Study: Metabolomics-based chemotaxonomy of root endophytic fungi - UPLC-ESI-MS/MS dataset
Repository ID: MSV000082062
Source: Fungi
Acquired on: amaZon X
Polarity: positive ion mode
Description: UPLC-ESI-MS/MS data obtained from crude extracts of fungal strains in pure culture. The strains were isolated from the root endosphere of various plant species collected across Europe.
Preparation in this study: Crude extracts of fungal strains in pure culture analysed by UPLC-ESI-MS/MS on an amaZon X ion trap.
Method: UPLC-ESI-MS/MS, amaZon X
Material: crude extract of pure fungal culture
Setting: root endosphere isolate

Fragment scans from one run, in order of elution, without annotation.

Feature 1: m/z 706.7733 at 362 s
Mz:380.3347; y:5
Mz:398.2701; y:40
Mz:399.2868; y:10
Mz:400.3354; y:3
Mz:560.3094; y:100
Mz:561.2977; y:33
Mz:562.3263; y:8

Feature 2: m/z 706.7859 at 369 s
Mz:398.3052; y:46
Mz:399.3187; y:8
Mz:560.3105; y:100
Mz:561.2951; y:40
Mz:562.2719; y:6
Mz:643.9313; y:3
Mz:675.9952; y:3
Mz:686.9749; y:3
Mz:688.3730; y:16
Mz:689.3323; y:5

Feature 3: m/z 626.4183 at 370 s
Mz:298.1741; y:10
Mz:310.1057; y:9
Mz:381.1946; y:14
Mz:382.2173; y:8
Mz:383.2151; y:15
Mz:488.0955; y:100
Mz:489.0809; y:27
Mz:494.2417; y:16
Mz:608.3125; y:61
Mz:609.2919; y:21

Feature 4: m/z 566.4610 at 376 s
Mz:252.0621; y:3
Mz:464.2071; y:100
Mz:465.2013; y:31
Mz:466.1465; y:6
Mz:508.1810; y:32
Mz:509.1671; y:9

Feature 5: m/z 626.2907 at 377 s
Mz:381.2032; y:12
Mz:383.2832; y:12
Mz:462.2143; y:15
Mz:488.0898; y:100
Mz:489.0902; y:35
Mz:494.2466; y:22
Mz:548.9169; y:20
Mz:596.9137; y:23
Mz:608.2888; y:92
Mz:609.2958; y:18

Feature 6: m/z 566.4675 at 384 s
Mz:308.9957; y:25
Mz:342.0586; y:64
Mz:464.1820; y:100
Mz:465.2871; y:25
Mz:490.1235; y:42
Mz:508.2472; y:25
Mz:546.9605; y:24
Mz:547.3159; y:24
Mz:548.1685; y:60
Mz:549.1256; y:38

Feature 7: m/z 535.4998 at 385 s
Mz:279.1234; y:100
Mz:280.1548; y:18
Mz:355.0415; y:10
Mz:356.0052; y:2
Mz:474.1784; y:6
Mz:489.8192; y:3

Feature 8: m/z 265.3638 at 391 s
Mz:125.0264; y:13
Mz:135.0945; y:10
Mz:149.1102; y:10
Mz:153.0102; y:13
Mz:155.0481; y:40
Mz:166.9928; y:14
Mz:191.0617; y:31
Mz:209.0884; y:15
Mz:219.1240; y:100
Mz:247.0984; y:47

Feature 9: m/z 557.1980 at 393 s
Mz:496.9679; y:6
Mz:524.9742; y:99
Mz:525.9696; y:85
Mz:526.9906; y:18
Mz:528.9740; y:14
Mz:538.9692; y:40
Mz:539.9521; y:11
Mz:541.9373; y:100
Mz:542.8959; y:27
Mz:543.8929; y:6

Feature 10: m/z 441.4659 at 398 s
Mz:130.0455; y:18
Mz:205.1453; y:12
Mz:266.1424; y:19
Mz:294.1723; y:39
Mz:312.1162; y:100
Mz:313.1944; y:16
Mz:314.1861; y:99
Mz:315.1297; y:17
Mz:423.2453; y:87
Mz:424.2337; y:26

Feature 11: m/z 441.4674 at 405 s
Mz:130.0830; y:18
Mz:205.1225; y:19
Mz:266.1332; y:14
Mz:294.1430; y:41
Mz:312.1561; y:100
Mz:313.1671; y:16
Mz:314.1975; y:75
Mz:315.1944; y:19
Mz:423.2021; y:76
Mz:424.2209; y:19

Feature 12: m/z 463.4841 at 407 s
Mz:164.0818; y:10
Mz:317.0130; y:4
Mz:317.8490; y:3
Mz:318.2657; y:4
Mz:334.1539; y:4
Mz:352.1321; y:100
Mz:353.1582; y:25
Mz:354.1845; y:3
Mz:445.1764; y:3
Mz:446.1780; y:4
